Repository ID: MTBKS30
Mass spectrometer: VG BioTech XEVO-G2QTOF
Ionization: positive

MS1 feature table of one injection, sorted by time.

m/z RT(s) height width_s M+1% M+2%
140.953 782 1.7e2 4 - -
147.971 783 2.2e2 11 - -
242.885 783 1.2e2 4 - -
258.882 784 1.9e2 14 - -
234.953 784 1.7e2 6 - -
97.970 784 1.9e2 5 - -
125.963 784 1.4e2 8 - -
156.965 785 4.0e2 12 - -
111.980 785 2.6e2 6 - -
96.956 785 1.2e2 4 - -
90.008 786 2.3e2 11 - -
152.996 786 1.8e2 7 - -
303.888 786 1.4e2 14 - -
154.967 786 3.5e2 19 - -
180.989 786 2.0e2 10 - -
140.952 786 1.4e2 6 - -
125.985 786 1.4e2 9 - -
242.428 786 1.3e2 9 - -
178.989 786 1.2e2 10 - -
143.960 788 3.1e2 6 - -
140.998 788 1.5e2 6 - -
128.970 789 1.9e2 18 - -
219.927 789 1.4e2 6 - -
172.975 789 1.4e2 4 - -
195.992 789 4.0e2 14 - -
199.992 789 4.0e2 7 - -
183.991 789 3.0e2 7 - -
131.968 789 1.8e2 13 - -
115.964 789 1.4e2 12 - -
90.006 790 2.2e2 8 - -
90.508 790 1.8e2 3 - -
145.929 790 1.7e2 9 - -
258.893 790 1.5e2 4 - -
287.885 790 1.5e2 11 - -
170.967 790 1.2e2 13 - -
142.963 791 3.0e2 7 - -
147.931 791 2.0e2 2 - -
183.962 792 1.5e2 3 - -
223.991 792 1.3e2 6 - -
96.960 793 3.5e2 15 - -
219.924 793 1.2e2 6 - -
182.962 794 3.6e2 10 - -
112.956 794 1.3e2 13 - -
172.991 794 1.2e2 6 - -
169.963 794 3.4e2 8 - -
114.971 794 1.7e2 7 - -
258.886 795 3.6e2 4 - -
159.969 796 3.4e2 7 - -
141.981 796 1.3e2 5 - -
114.968 798 1.5e2 6 - -
97.966 798 3.3e2 6 - -
157.999 799 1.1e2 4 - -
169.966 799 2.4e2 7 - -
140.994 800 1.6e2 6 - -
171.998 800 1.5e2 6 - -
195.996 800 1.4e2 2 - -
183.987 801 2.2e2 9 - -
98.512 801 1.6e2 2 - -
187.957 801 1.2e2 3 - -
163.936 802 2.1e2 3 - -
187.960 802 1.5e2 7 - -
96.965 802 1.3e2 6 - -
149.928 802 1.2e2 6 - -
117.936 802 1.6e2 6 - -
303.881 802 1.5e2 5 - -
287.887 802 1.2e2 5 - -
193.931 803 1.2e2 7 - -
199.986 803 2.6e2 4 - -
182.963 805 3.5e2 4 - -
169.977 805 2.5e2 6 - -
131.968 805 1.5e2 5 - -
186.981 806 3.3e2 7 - -
146.933 806 1.2e2 4 - -
154.963 806 1.2e2 4 - -
186.984 807 1.9e2 6 - -
114.967 807 1.3e2 6 - -
171.993 807 3.6e2 6 - -
117.935 807 3.2e2 14 - -
186.962 808 4.0e2 4 - -
304.888 808 1.6e2 4 - -
199.990 808 1.4e2 11 - -
154.993 808 2.1e2 9 - -
161.969 809 1.5e2 2 - -
276.892 809 1.4e2 3 - -
107.951 810 2.6e2 7 - -
145.953 810 1.9e2 7 - -
156.967 810 2.7e2 8 - -
171.994 811 1.5e2 9 - -
89.940 811 1.3e2 6 - -
182.960 811 1.9e2 7 - -
186.978 811 1.7e2 4 - -
145.930 813 2.1e2 8 - -
154.967 813 2.0e2 7 - -
185.985 814 1.2e2 3 - -
136.953 814 2.1e2 4 - -
128.971 814 1.2e2 5 - -
182.964 814 1.7e2 4 - -
100.932 814 1.4e2 2 - -
145.928 816 2.8e2 9 - -
258.889 816 2.0e2 7 29 -
140.999 816 1.2e2 6 - -
163.971 816 1.4e2 2 - -
276.898 816 1.3e2 2 - -
241.883 817 1.2e2 7 - -
183.965 817 1.3e2 2 - -
163.940 817 4.0e2 15 - -
107.952 817 2.6e2 2 - -
126.971 817 1.2e2 5 - -
110.018 817 1.2e2 2 - -
117.932 818 3.2e2 2 - -
184.984 818 3.7e2 5 - -
161.967 818 2.1e2 2 - -
137.964 818 1.5e2 3 - -
182.960 818 1.4e2 2 - -
116.947 819 1.5e2 2 - -
202.955 819 1.3e2 3 - -
164.946 819 1.9e2 8 - -
187.960 819 1.6e2 2 - -
171.989 819 1.8e2 10 - -
117.934 820 3.4e2 4 - -
258.886 820 2.2e2 4 - -
246.864 820 1.6e2 4 - -
200.973 820 1.2e2 3 - -
187.963 820 2.4e2 3 - -
107.949 820 2.2e2 4 - -
258.886 822 2.2e2 4 - -
136.956 823 1.6e2 5 - -
169.976 823 1.4e2 2 - -
187.967 824 1.2e2 2 - -
161.967 824 1.6e2 8 - -
164.944 824 1.4e2 2 - -
184.985 825 3.1e2 9 - -
263.869 825 1.1e2 3 - -
154.962 825 1.2e2 3 - -
241.889 825 1.5e2 3 - -
114.967 825 1.2e2 2 - -
193.927 826 1.8e2 2 - -
146.932 826 2.5e2 2 - -
169.965 826 1.2e2 4 - -
187.956 826 1.7e2 2 - -
97.973 826 1.4e2 4 - -
186.981 826 1.2e2 2 - -
169.974 828 1.2e2 1 - -
182.963 828 2.4e2 9 - -
145.952 828 1.9e2 4 - -
107.949 828 2.6e2 8 - -
263.865 829 1.4e2 5 - -
154.970 830 1.3e2 4 - -
258.884 832 2.1e2 5 - -
187.964 832 1.8e2 7 - -
146.942 832 1.4e2 4 - -
140.965 832 1.2e2 4 - -
131.967 832 1.4e2 2 - -
172.979 833 1.8e2 2 - -
145.955 834 2.0e2 10 - -
184.987 834 3.2e2 4 - -
182.961 835 2.3e2 7 - -
263.866 835 1.6e2 2 24 -
235.869 835 1.2e2 5 - -
153.128 835 1.3e2 1 - -
143.954 835 1.7e2 7 - -
156.969 835 1.2e2 4 - -
100.932 836 2.3e2 1 - -
258.888 836 1.2e2 3 - -
142.956 837 2.9e2 2 - -
164.947 837 2.9e2 10 - -
183.986 837 1.2e2 6 - -
200.972 838 1.1e2 3 - -
187.959 838 1.3e2 5 - -
184.985 838 2.8e2 4 - -
186.980 840 1.6e2 4 - -
153.127 840 1.2e2 4 - -
187.964 840 1.9e2 9 - -
116.947 840 1.5e2 3 - -
172.976 841 1.9e2 3 - -
182.966 841 1.6e2 8 - -
161.967 841 1.9e2 8 - -
145.951 842 1.5e2 10 - -
156.966 842 1.7e2 2 - -
223.064 842 1.5e2 5 - -
258.888 842 1.5e2 5 - -
171.147 842 1.2e2 3 - -
186.983 842 1.2e2 2 - -
96.961 842 1.5e2 3 - -
246.863 843 1.4e2 2 - -
145.928 844 2.9e2 2 - -
117.934 845 3.0e2 13 - -
96.961 845 2.2e2 2 - -
164.944 845 1.9e2 2 - -
156.961 846 1.5e2 3 - -
154.966 846 1.2e2 3 - -
184.986 847 2.5e2 7 - -
156.966 847 2.3e2 3 - -
100.932 847 1.2e2 6 - -
117.930 847 1.6e2 4 - -
107.950 849 2.8e2 12 - -
142.961 850 3.6e2 3 - -
116.948 850 1.4e2 4 - -
164.948 850 2.2e2 3 - -
143.963 851 1.8e2 3 - -
